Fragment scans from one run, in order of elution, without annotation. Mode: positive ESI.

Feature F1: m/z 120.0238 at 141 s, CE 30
major, >50% | 120.0241
moderate, 15-50% | 108.5839, 60.2577, 50.6429, 41.6927

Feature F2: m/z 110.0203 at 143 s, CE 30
major, >50% | 87.0042
moderate, 15-50% | 77.9989, 42.0340
minor, <15% | 97.0097, 96.0095, 88.0044, 86.0067

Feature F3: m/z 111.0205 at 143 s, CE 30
major, >50% | 87.0042
moderate, 15-50% | 88.0044, 77.9989, 42.0340
minor, <15% | 98.0076, 97.0097, 96.0096, 89.0021, 78.9991

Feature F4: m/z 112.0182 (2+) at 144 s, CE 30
major, >50% | 89.0021, 88.0044
moderate, 15-50% | 100.5101, 99.5125, 98.0075, 97.0097, 88.5031
minor, <15% | 138.9804, 135.9702, 133.9750, 117.9596, 115.9641, 108.5181, 100.0114, 90.0006, 79.4982, 78.9991, 70.9419

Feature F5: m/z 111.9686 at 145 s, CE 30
major, >50% | 88.0045
moderate, 15-50% | 98.0074, 97.0097, 89.0021, 42.0340
minor, <15% | 111.9686, 101.0114, 100.0141, 90.0011, 79.9969, 78.9990, 70.9418

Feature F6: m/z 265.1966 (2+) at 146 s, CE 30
major, >50% | 346.2229, 102.0917
moderate, 15-50% | 171.2279, 164.6103, 123.1171, 118.1749, 74.4650, 65.7374, 63.2180, 62.7692

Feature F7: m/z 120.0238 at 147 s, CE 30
major, >50% | 120.0234
moderate, 15-50% | 73.0844

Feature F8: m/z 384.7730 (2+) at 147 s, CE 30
major, >50% | 334.7281, 327.4330, 284.6833, 123.1173, 102.0916, 93.1867
moderate, 15-50% | 408.5445, 336.5024, 181.4380, 107.9219

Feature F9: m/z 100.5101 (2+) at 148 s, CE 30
major, >50% | 79.0180, 59.0605
moderate, 15-50% | 90.5262, 88.0232, 83.0129, 70.0128, 67.5101, 56.9649, 55.0543
minor, <15% | 97.0095, 89.0021, 88.0048, 83.0859, 83.0493, 76.5151, 72.0447, 60.0446, 55.0181

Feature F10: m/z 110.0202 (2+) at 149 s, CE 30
major, >50% | 87.0041
moderate, 15-50% | 131.9745, 113.9639, 98.5122, 89.5068, 77.9989
minor, <15% | 154.9906, 118.5278, 110.0202, 107.0199, 99.5124, 98.0145, 97.0097, 88.0043, 87.5054, 86.0066, 78.5004, 68.9934

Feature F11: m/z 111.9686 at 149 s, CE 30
major, >50% | 88.0044
moderate, 15-50% | 97.0098, 89.0021, 42.0340
minor, <15% | 106.0149, 98.0074, 90.0006, 79.9973, 78.9989, 70.9419

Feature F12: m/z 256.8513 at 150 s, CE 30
major, >50% | 143.0950, 123.1168, 106.0336, 102.0915, 58.9164, 57.0704

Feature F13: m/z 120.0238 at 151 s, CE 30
major, >50% | 120.0242
moderate, 15-50% | 84.4852, 48.2112

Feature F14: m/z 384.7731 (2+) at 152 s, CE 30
major, >50% | 334.7267, 102.0919
moderate, 15-50% | 284.6844, 202.1067

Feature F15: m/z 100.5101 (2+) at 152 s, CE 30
major, >50% | 79.0181, 59.0607
moderate, 15-50% | 194.4352, 128.7948, 125.3425, 114.3529, 90.5263, 83.0126, 70.0126, 67.5102

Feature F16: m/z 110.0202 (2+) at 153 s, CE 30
major, >50% | 87.0042
moderate, 15-50% | 131.9746, 113.9640, 98.5123, 89.5069, 77.9989
minor, <15% | 154.9907, 118.5279, 110.0203, 107.0200, 99.5125, 98.0146, 97.0098, 88.0044, 87.5056, 86.0067, 78.5005, 68.9935

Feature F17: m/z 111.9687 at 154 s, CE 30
major, >50% | 88.0044
moderate, 15-50% | 98.0074, 97.0098, 89.0021, 42.0340
minor, <15% | 111.9689, 100.0129, 90.0010, 88.9528, 79.9970, 78.9989, 70.9419

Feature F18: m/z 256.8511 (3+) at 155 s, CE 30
major, >50% | 302.1977, 202.1079, 193.1395, 102.0917
moderate, 15-50% | 383.4507, 278.2479, 275.6911, 245.1500, 193.6438, 139.7306, 105.8777, 85.0646

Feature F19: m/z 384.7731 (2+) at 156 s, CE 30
major, >50% | 102.0917
moderate, 15-50% | 585.3735, 485.2895, 384.7745, 334.7309, 284.6834, 234.6819, 234.1798, 224.8638, 205.4795, 193.6407, 193.1393, 192.0917, 150.2818, 119.3748, 83.8001

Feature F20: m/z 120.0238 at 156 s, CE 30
major, >50% | 120.0239
moderate, 15-50% | 106.9887, 101.0974, 76.0457

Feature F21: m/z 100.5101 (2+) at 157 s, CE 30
major, >50% | 79.0180, 59.0604
moderate, 15-50% | 182.8787, 89.0022, 88.0235, 83.0862, 79.4642, 68.2915, 56.9651, 55.0546

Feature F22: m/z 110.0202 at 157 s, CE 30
major, >50% | 87.0041
moderate, 15-50% | 77.9989, 42.0340
minor, <15% | 110.0202, 107.0198, 98.0145, 97.0097, 88.0043, 86.0066, 68.9935

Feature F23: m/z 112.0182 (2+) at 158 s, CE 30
major, >50% | 89.0021, 88.0044
moderate, 15-50% | 100.5101, 99.5124, 98.0074, 97.0097, 88.5030
minor, <15% | 138.9805, 133.9746, 117.9598, 115.9645, 100.0130, 90.5072, 90.0011, 89.5032, 79.4982, 78.9990, 70.9418

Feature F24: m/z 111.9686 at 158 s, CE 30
major, >50% | 88.0044
moderate, 15-50% | 98.0074, 97.0097, 89.0021, 42.0340
minor, <15% | 100.0112, 90.0006, 79.9969, 78.9992, 70.9421

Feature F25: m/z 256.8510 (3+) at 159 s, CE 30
major, >50% | 202.1089, 193.1400, 143.0946, 123.1174, 102.0914
moderate, 15-50% | 725.8401, 397.8763, 302.1996, 235.3333, 153.5202, 122.7854, 111.2899, 82.6119

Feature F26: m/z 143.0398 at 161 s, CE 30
major, >50% | 120.0238
moderate, 15-50% | 113.9641
minor, <15% | 131.9749, 125.0245, 118.9677, 117.1396, 114.9669, 102.0131, 98.0602, 97.9690, 97.0077, 78.9972, 64.9787, 56.9425, 42.9640

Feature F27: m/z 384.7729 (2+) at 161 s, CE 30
major, >50% | 334.7289, 102.0916
moderate, 15-50% | 585.3790, 485.2908, 384.7748, 379.7960, 335.2340, 333.2867, 284.1855, 234.1789, 202.1092, 193.1393, 167.1260, 123.1175

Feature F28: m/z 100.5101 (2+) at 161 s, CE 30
major, >50% | 79.0180, 59.0604
moderate, 15-50% | 167.1574, 88.0234, 88.0048, 83.3460, 79.0229, 70.0129, 67.5103, 56.9653, 55.6225, 53.4936, 53.2698
minor, <15% | 140.9760

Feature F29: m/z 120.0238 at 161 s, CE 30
major, >50% | 120.0239
moderate, 15-50% | 75.9986, 75.9218, 75.9162, 73.0842, 56.0140

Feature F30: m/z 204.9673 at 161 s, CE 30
major, >50% | 149.0235
moderate, 15-50% | 114.9715
minor, <15% | 152.1457, 145.5442, 116.2620, 68.2240, 57.8390, 54.6973

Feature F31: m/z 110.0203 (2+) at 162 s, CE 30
major, >50% | 87.0042
moderate, 15-50% | 113.9639, 77.9989
minor, <15% | 131.9746, 99.5124, 98.5123, 97.0098, 96.0096, 89.5069, 88.0044, 87.5054, 86.0066

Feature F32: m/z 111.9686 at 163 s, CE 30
major, >50% | 89.0021, 88.0044
moderate, 15-50% | 97.0097, 42.0340
minor, <15% | 111.9691, 100.0127, 98.0074, 90.0010, 88.9525, 79.9971, 78.9991, 70.9419

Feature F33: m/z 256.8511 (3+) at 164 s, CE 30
major, >50% | 302.1964, 193.1393, 143.0951, 123.1174, 102.0921
moderate, 15-50% | 580.2632, 408.7411, 345.2410, 284.1872, 202.1080, 162.0758, 147.0438, 105.9183, 105.2232, 81.1816

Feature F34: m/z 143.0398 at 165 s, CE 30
major, >50% | 120.0239
moderate, 15-50% | 113.9640
minor, <15% | 131.9751, 125.0242, 120.9647, 118.9677, 114.9662, 102.0135, 98.0604, 97.9691, 97.0080, 84.9597, 78.9974, 59.0608, 56.9423

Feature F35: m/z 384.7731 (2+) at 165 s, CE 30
major, >50% | 234.1783, 102.0916
moderate, 15-50% | 585.3784, 485.2830, 384.7743, 335.2310, 334.7293, 284.1856, 193.1393, 184.1706, 123.1173
minor, <15% | 320.2467, 252.4834, 202.1066, 193.8374, 174.1810, 103.1978, 94.5675

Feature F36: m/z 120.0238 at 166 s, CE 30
major, >50% | 120.0242
moderate, 15-50% | 102.0132, 67.9951

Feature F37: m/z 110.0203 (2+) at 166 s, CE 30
major, >50% | 87.0042
moderate, 15-50% | 113.9639, 77.9989
minor, <15% | 131.9745, 99.5124, 98.5122, 97.0097, 96.0095, 89.5069, 88.0043, 87.5056, 86.0066

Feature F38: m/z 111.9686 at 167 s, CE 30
major, >50% | 89.0021, 88.0044
moderate, 15-50% | 98.0075, 97.0098, 42.0340
minor, <15% | 111.9690, 101.0112, 100.0123, 90.0006, 79.9968, 78.9990, 70.9420

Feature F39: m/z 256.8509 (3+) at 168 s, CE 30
major, >50% | 302.1978, 202.1083, 193.1393, 143.0950, 123.1174, 102.0916
moderate, 15-50% | 585.9080, 372.3423, 345.2394, 245.1521, 234.1788, 157.3531, 148.5337, 90.8840, 85.0650, 81.0698

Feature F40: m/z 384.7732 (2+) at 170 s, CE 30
major, >50% | 102.0917
moderate, 15-50% | 585.3757, 485.2879, 384.7739, 334.7294, 284.1861, 234.1789, 202.1088, 193.1395, 123.1175
minor, <15% | 620.4711, 335.2319, 285.1859, 234.6799, 124.2940, 105.2198, 93.0177

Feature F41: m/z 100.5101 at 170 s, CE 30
major, >50% | 79.0181, 59.0607
moderate, 15-50% | 88.0234, 78.9052, 70.0129, 60.0445, 56.9648, 55.0544, 55.0181, 43.0436

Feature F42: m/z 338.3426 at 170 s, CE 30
major, >50% | 97.1014, 83.0857, 78.8603, 69.1557, 61.7740

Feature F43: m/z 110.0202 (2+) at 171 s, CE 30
major, >50% | 87.0042
moderate, 15-50% | 113.9639, 98.5122, 77.9989
minor, <15% | 131.9745, 99.5124, 97.0096, 96.0095, 89.5069, 88.0044, 87.5056, 86.0065

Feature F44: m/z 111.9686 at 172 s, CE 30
major, >50% | 88.0044
moderate, 15-50% | 98.0074, 97.0097, 89.0021, 42.0340
minor, <15% | 111.9688, 100.0126, 90.0011, 79.9971, 78.9991, 70.9421

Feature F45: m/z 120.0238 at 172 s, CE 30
major, >50% | 120.0241
moderate, 15-50% | 71.8914, 40.0031

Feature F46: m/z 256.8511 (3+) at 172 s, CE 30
major, >50% | 302.1972, 202.1080, 193.1389, 143.0946, 123.1172, 102.0917
moderate, 15-50% | 345.2396, 245.1495, 234.1782, 193.6412, 145.0504, 85.0651, 81.0701
minor, <15% | 324.2183, 284.1865, 227.1403, 162.0769, 114.5658

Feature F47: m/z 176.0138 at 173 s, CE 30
major, >50% | 114.9718
moderate, 15-50% | 160.9665, 151.9387, 108.6165, 90.2397, 89.3508, 55.2886, 40.2141

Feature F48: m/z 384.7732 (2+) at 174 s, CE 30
major, >50% | 102.0916
moderate, 15-50% | 586.3775, 585.3746, 485.2915, 334.7300, 284.1867, 234.1779, 202.1082, 193.1393, 184.1702, 123.1172
minor, <15% | 384.7741, 335.2312, 285.1836, 98.8972, 93.8188

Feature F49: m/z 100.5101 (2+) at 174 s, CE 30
major, >50% | 79.0183, 59.0605
moderate, 15-50% | 88.0234, 83.8195, 83.0497, 83.0124, 70.0129, 58.5048, 56.0497
minor, <15% | 51.8047

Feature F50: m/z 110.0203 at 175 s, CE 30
major, >50% | 87.0042
moderate, 15-50% | 77.9989, 42.0340
minor, <15% | 97.0097, 96.0095, 88.0044, 86.0066

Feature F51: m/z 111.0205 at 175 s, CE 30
major, >50% | 87.0042
moderate, 15-50% | 88.0044, 77.9989, 42.0340
minor, <15% | 98.0074, 97.0097, 96.0095, 89.0021, 78.9989

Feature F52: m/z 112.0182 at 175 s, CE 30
major, >50% | 89.0021, 88.0044
moderate, 15-50% | 98.0075, 97.0098, 42.0340
minor, <15% | 101.0117, 100.0122, 90.0010, 88.9528, 79.9971, 78.9992, 70.9417

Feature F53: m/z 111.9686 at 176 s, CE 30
major, >50% | 88.0044
moderate, 15-50% | 98.0076, 97.0097, 89.0021, 42.0340
minor, <15% | 100.0134, 99.0062, 90.0009, 79.9974, 78.9991, 70.9420

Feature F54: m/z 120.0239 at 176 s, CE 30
major, >50% | 120.0241
moderate, 15-50% | 78.0544, 73.0846

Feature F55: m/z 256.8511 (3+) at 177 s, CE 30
major, >50% | 302.1971, 202.1082, 193.1391, 143.0944, 123.1171, 102.0916
moderate, 15-50% | 345.2386, 245.1498, 234.1769, 193.6401, 85.0649, 81.0702
minor, <15% | 303.2009, 164.6100, 162.0770, 145.0502, 114.5657, 84.0810

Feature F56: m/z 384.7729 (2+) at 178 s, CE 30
major, >50% | 585.3748, 102.0917
moderate, 15-50% | 485.2856, 384.7738, 335.2307, 334.7289, 284.1872, 234.1787, 202.1080, 184.1698, 123.1175
minor, <15% | 586.3789, 415.5164, 403.7289, 202.9263, 193.1396

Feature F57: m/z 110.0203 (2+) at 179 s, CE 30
major, >50% | 87.0042
moderate, 15-50% | 113.9640, 98.5122, 77.9989
minor, <15% | 131.9746, 99.5124, 97.0098, 96.0096, 89.5069, 88.0043, 87.5054, 86.0066

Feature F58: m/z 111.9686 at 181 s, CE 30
major, >50% | 88.0044
moderate, 15-50% | 98.0075, 97.0098, 89.0021, 42.0340
minor, <15% | 111.9688, 100.0131, 90.0011, 79.9972, 78.9988, 70.9419

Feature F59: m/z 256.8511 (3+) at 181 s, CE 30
major, >50% | 302.1967, 202.1080, 193.1391, 143.0945, 123.1171, 102.0917
moderate, 15-50% | 345.2388, 245.1500, 234.1793, 164.6111, 145.0502, 85.0649, 81.0701
minor, <15% | 324.2192, 284.1874, 193.6415, 162.0768, 114.5658

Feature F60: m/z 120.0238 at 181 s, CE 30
major, >50% | 120.0243
moderate, 15-50% | 110.8588, 97.0079, 74.0604

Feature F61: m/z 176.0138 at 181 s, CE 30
major, >50% | 114.9718
moderate, 15-50% | 133.9267, 132.9815

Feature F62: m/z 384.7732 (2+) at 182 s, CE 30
major, >50% | 102.0916
moderate, 15-50% | 585.3759, 485.2875, 334.7289, 284.1863, 234.1786, 202.1089, 123.1175
minor, <15% | 384.7758, 335.2288, 302.1988, 285.1850, 193.1396, 184.1709, 166.1601, 120.1711, 82.1819

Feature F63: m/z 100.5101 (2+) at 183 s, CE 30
major, >50% | 79.0182, 59.0605
moderate, 15-50% | 104.5921, 72.0457, 70.0129, 56.9649, 55.0547, 54.9269, 51.0259

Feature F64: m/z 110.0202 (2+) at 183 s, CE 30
major, >50% | 87.0042
moderate, 15-50% | 113.9640, 98.5122, 77.9989
minor, <15% | 131.9745, 99.5124, 97.0096, 96.0095, 89.5069, 88.0044, 87.5056, 86.0066

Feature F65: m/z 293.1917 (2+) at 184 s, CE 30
major, >50% | 202.1092, 193.6402, 193.1386, 123.1172, 102.0917
moderate, 15-50% | 248.5419, 236.6648, 171.5435, 116.1669, 107.6924, 100.6772, 98.0076, 96.4365

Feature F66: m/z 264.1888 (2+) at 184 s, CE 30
major, >50% | 144.1027, 123.1174, 102.0918
moderate, 15-50% | 196.5356, 163.1497, 87.0442

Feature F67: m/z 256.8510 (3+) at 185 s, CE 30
major, >50% | 302.1968, 202.1078, 193.1388, 143.0945, 123.1171, 102.0915
moderate, 15-50% | 345.2398, 245.1501, 234.1772, 193.6403, 145.0500, 85.0649, 81.0700
minor, <15% | 324.2186, 303.2000, 227.1385, 164.6102, 162.0760

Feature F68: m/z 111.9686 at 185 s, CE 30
major, >50% | 88.0044
moderate, 15-50% | 98.0074, 97.0097, 89.0021, 42.0340
minor, <15% | 100.0129, 90.0012, 88.9527, 79.9965, 78.9990, 70.9420

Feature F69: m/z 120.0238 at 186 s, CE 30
major, >50% | 120.0239
moderate, 15-50% | 93.0706

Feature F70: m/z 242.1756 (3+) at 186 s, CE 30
major, >50% | 680.4457, 563.4006, 236.8791, 193.5662, 171.1265, 148.6953, 91.0755, 85.9077, 81.5406

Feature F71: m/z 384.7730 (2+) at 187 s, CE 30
major, >50% | 102.0917
moderate, 15-50% | 585.3788, 485.2865, 384.7748, 334.7289, 284.1870, 234.1777, 202.1084, 193.1397, 184.1703, 123.1174
minor, <15% | 628.4324, 621.1918, 245.1513, 180.6427, 130.1292, 85.0652, 84.0805

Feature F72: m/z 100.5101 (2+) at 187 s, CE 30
major, >50% | 79.0181, 59.0605
moderate, 15-50% | 90.5260, 88.0233, 88.0043, 70.0129, 67.5102, 55.0543
minor, <15% | 102.0919, 97.0095, 89.0022, 83.0855, 83.0494, 83.0129, 72.0445, 60.0445, 56.9649, 55.0180

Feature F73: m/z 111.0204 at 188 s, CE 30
major, >50% | 87.0042
moderate, 15-50% | 88.0044, 77.9989, 42.0340
minor, <15% | 97.0098, 96.0096, 89.0021

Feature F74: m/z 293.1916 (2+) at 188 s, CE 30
major, >50% | 202.1087, 193.1389, 123.1170, 102.0916
moderate, 15-50% | 495.5810, 344.1886, 342.2805, 302.1965, 142.0485, 96.1172, 83.6456, 82.8497, 74.5506

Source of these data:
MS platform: Thermo Orbitrap Exploris 120
Study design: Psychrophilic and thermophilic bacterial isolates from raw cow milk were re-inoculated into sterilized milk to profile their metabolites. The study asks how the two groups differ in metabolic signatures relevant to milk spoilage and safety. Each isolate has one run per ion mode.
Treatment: thermophilic isolate inoculated, 55 C for 48 hours
Group: thermophile
Strain: isolate DR1
Material: sterilized milk culture
Method: positive ion mode
Study: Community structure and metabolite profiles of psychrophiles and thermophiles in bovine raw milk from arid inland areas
